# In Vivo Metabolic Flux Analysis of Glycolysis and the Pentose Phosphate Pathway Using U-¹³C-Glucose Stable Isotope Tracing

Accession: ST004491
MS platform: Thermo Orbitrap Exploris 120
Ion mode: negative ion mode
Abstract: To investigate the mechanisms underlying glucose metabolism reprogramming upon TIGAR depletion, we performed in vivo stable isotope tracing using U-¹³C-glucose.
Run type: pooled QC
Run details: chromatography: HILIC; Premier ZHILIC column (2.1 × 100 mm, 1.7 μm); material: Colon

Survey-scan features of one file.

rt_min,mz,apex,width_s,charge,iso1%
4.76,265.1479,1.2e6,3,-,-
4.76,72.0091,1.1e6,2,-,-
4.76,237.0915,1.1e6,3,-,-
4.76,253.0565,9.9e5,4,-,-
4.76,113.0244,6.6e5,2,-,-
4.76,168.0778,6.4e5,2,-,-
4.76,168.9893,5.6e5,24,-,-
4.76,523.2256,4.3e5,2,-,-
4.76,484.9984,3.6e5,3,-,-
4.76,486.9992,3.6e5,4,-,-
4.76,293.1796,3.0e5,3,-,-
4.76,209.0303,2.9e5,4,-,-
4.76,146.0823,2.8e5,2,-,-
4.76,254.0882,2.7e5,2,-,-
4.76,294.9970,2.7e5,3,-,-
4.76,299.1361,2.6e5,2,-,-
4.77,125.0244,2.0e6,3,-,-
4.77,201.0710,1.2e6,2,-,-
4.77,73.0295,1.1e6,4,-,-
4.77,449.1888,7.1e5,2,-,-
4.77,250.1231,5.9e5,2,-,-
4.77,217.1194,5.3e5,2,-,-
4.77,244.1303,5.0e5,2,-,-
4.77,321.0495,5.0e5,2,-,-
4.77,160.0615,4.5e5,3,-,-
4.77,246.9870,4.0e5,3,-,-
4.77,105.0193,3.3e5,4,-,-
4.77,293.1756,3.0e5,4,-,-
4.77,339.1998,2.7e5,2,-,-
4.77,298.0238,1.3e6,3,-,-
4.77,367.1053,8.3e5,3,1,24
4.77,103.0037,6.6e5,4,-,-
4.77,152.9959,5.0e5,2,-,-
4.77,417.5713,4.6e5,4,-,-
4.77,275.0538,3.7e5,2,-,-
4.78,75.0088,2.5e6,4,-,-
4.78,166.0439,4.8e5,5,-,-
4.78,337.0777,4.1e5,2,-,-
4.78,193.0353,3.7e5,4,-,-
4.78,218.0333,3.6e5,3,-,-
4.78,140.0118,3.4e5,2,-,-
4.78,241.0119,5.6e5,2,-,-
4.78,225.0616,4.1e5,3,-,-
4.78,163.0248,2.9e5,5,-,-
4.78,156.9909,2.7e5,5,-,-
4.78,126.9050,2.5e5,13,-,-
4.78,261.0286,2.3e6,2,-,-
4.79,274.1773,2.4e6,3,1,12
4.79,217.0030,1.6e6,13,-,-
4.79,230.1510,2.6e5,2,-,-
4.79,321.0827,2.6e5,4,-,-
4.80,441.2031,4.0e5,40,-,-
4.80,194.9058,7.3e5,1,-,-
4.81,85.0295,6.8e5,1,-,-
4.81,168.9893,4.1e5,2,-,-
4.82,134.8947,2.6e5,2,-,-
4.83,88.0404,3.3e5,9,-,-
4.83,141.0169,2.1e6,5,-,-
4.84,194.9058,1.2e6,4,-,-
4.84,191.9838,4.3e5,13,-,-
4.84,117.9287,2.6e5,1,-,-
4.86,201.0255,2.9e5,8,-,-
4.87,104.0353,4.6e5,3,-,-
4.87,83.0138,4.6e5,1,-,-
4.87,180.0598,4.4e5,2,-,-
4.87,75.0088,6.1e5,2,-,-
4.87,168.9893,4.0e5,2,-,-
4.87,145.0619,2.6e5,4,-,-
4.87,74.0247,3.8e5,2,-,-
4.88,87.0087,2.3e6,3,-,-
4.88,161.0456,1.2e6,2,1,8
4.88,71.0139,7.3e5,7,-,-
4.88,83.0138,5.6e5,2,-,-
4.88,124.0074,4.5e5,3,-,-
4.88,320.0922,4.1e5,3,1,12
4.88,215.0328,1.6e6,3,1,8
4.88,175.0248,9.1e5,11,-,-
4.88,111.0088,8.6e5,2,-,-
4.88,85.0295,7.4e5,4,-,-
4.88,180.0595,6.2e5,2,-,-
4.88,278.9814,5.9e5,3,-,-
4.88,295.9948,4.5e5,2,1,11
4.88,117.0194,2.7e5,4,-,-
4.89,101.0244,8.1e5,3,1,9
4.89,264.1089,3.0e5,4,1,13
4.90,168.9893,3.8e5,2,-,-
4.90,99.0088,8.4e5,2,-,-
4.91,217.0030,1.3e6,4,-,-
4.92,117.9287,2.8e5,5,-,-
4.94,256.0915,4.0e5,6,1,12
4.94,337.0777,1.3e6,2,1,15
4.95,191.0197,9.2e5,8,-,-
4.95,99.0088,5.4e5,2,-,-
4.96,594.0620,2.3e6,3,1,19
4.96,610.0358,1.1e6,3,1,16
4.96,627.9996,2.9e5,3,-,-
4.96,131.0826,1.9e6,4,1,7
4.96,286.0602,1.5e6,2,1,13
4.96,174.0884,1.4e6,4,1,8
4.96,166.0179,6.5e5,2,1,7
4.96,134.8947,6.4e5,6,-,-
4.96,628.9975,5.7e5,3,1,29
4.96,168.9894,4.8e5,4,-,-
4.96,298.0239,1.9e6,4,-,-
4.96,378.1042,1.4e6,3,1,17
4.96,99.0085,5.1e5,2,-,-
4.96,246.9918,4.5e5,2,1,8
4.96,117.9287,3.5e5,2,1,9
4.96,200.0564,2.7e5,2,-,-
4.97,378.0976,1.4e6,3,1,15
4.97,348.0870,4.3e5,2,1,19
4.97,347.0748,2.8e5,2,-,-
4.98,191.9838,3.8e5,8,1,9
5.00,117.9287,3.3e5,4,-,-
5.00,154.9474,2.8e5,9,-,-
5.01,194.9058,2.3e6,8,-,-
5.01,191.9838,4.0e5,1,-,-
5.01,195.9058,3.8e5,8,1,10
5.01,234.9758,2.4e6,25,-,-
5.01,141.0170,1.8e6,5,-,-
5.01,217.0030,1.3e6,5,-,-
5.01,124.0074,2.8e5,4,-,-
5.03,87.0087,7.9e5,3,-,-
5.04,410.5634,8.4e5,4,2,34
5.04,296.0517,7.1e5,5,1,11
5.04,556.1647,6.8e5,4,-,-
5.04,99.0088,4.7e5,5,-,-
5.04,299.0268,3.0e5,2,-,-
5.04,521.9986,1.2e6,2,1,12
5.04,822.1343,2.5e5,3,-,-
5.05,185.0568,9.1e5,2,1,8
5.05,486.0218,9.1e5,3,-,-
5.05,329.9895,4.9e5,4,-,-
5.05,704.0988,4.0e5,3,1,21
5.05,158.0459,3.8e5,2,-,-
5.05,608.1501,2.6e5,2,1,21
5.05,167.0462,2.6e5,2,-,-
5.05,919.1544,2.6e5,3,-,-
5.05,191.0197,7.4e5,4,1,12
5.05,114.0561,6.3e5,2,-,-
5.05,243.0275,5.6e5,3,-,-
5.05,688.1242,4.8e5,3,1,24
5.05,938.1159,4.3e5,3,1,42
5.05,173.0092,4.1e5,3,-,-
5.06,152.9958,2.3e6,1,1,5
5.06,165.0405,8.7e5,9,-,-
5.06,666.1426,8.2e5,3,1,20
5.06,311.9794,4.5e5,3,-,-
5.06,897.1719,3.3e5,2,-,-
5.06,903.1810,3.0e5,3,1,28
5.06,467.0603,1.6e6,3,1,11
5.06,700.0799,1.6e6,2,-,-
5.06,859.2159,1.3e6,2,1,23
5.06,78.9590,1.1e6,3,-,-
5.06,881.1984,6.7e5,3,1,24
5.06,290.0340,6.6e5,3,1,17
5.06,362.0857,6.1e5,3,-,-
5.06,203.0867,5.5e5,4,-,-
5.06,215.0455,4.7e5,2,-,-
5.06,171.0064,3.8e5,3,-,-
5.06,682.1166,3.4e5,3,-,-
5.06,644.1602,2.9e5,2,1,20
5.06,937.1174,2.6e5,3,-,-
5.06,78.9581,2.6e5,3,-,-
5.07,152.9959,2.1e6,2,1,5
5.07,625.2573,1.4e6,3,1,26
5.07,202.0788,1.1e6,4,1,16
5.07,314.9734,7.5e5,3,1,31
5.07,485.0242,4.6e5,4,-,-
5.07,277.9527,2.7e5,3,-,-
5.07,101.0244,7.6e5,4,1,9
5.07,131.0350,7.4e5,2,-,-
5.07,175.0248,6.6e5,5,-,-
5.07,168.9894,4.9e5,6,-,-
5.07,503.1760,4.1e5,2,1,20
5.07,196.0544,3.8e5,7,-,-
5.07,201.0711,3.2e5,4,-,-
5.07,418.0927,3.0e5,3,-,-
5.08,134.8947,5.9e5,9,-,-
5.08,539.1495,4.9e5,2,1,23
5.08,435.1732,3.3e5,3,1,20
5.08,407.0959,2.6e5,2,-,-
5.08,129.0194,1.1e6,4,-,-
5.08,330.9873,8.1e5,5,-,-
5.08,145.0143,5.6e5,3,-,-
5.08,202.0722,2.5e5,2,-,-
5.09,230.9969,1.2e6,3,1,10
5.09,887.2913,6.6e5,2,1,41
5.09,525.1580,2.8e5,2,-,-
5.09,759.2441,2.6e5,2,-,-
5.09,597.1914,4.6e5,2,1,25
5.09,116.0353,4.5e5,2,-,-
5.09,286.0603,2.8e5,2,-,-
5.10,236.0776,5.5e5,3,1,13
5.10,303.0326,4.3e5,2,-,-
5.10,310.1021,3.2e5,3,-,-
5.10,325.0146,4.4e5,2,1,9
5.11,239.1150,6.8e5,3,1,11
5.11,168.9894,4.2e5,2,-,-
5.11,382.1355,2.8e5,3,1,16
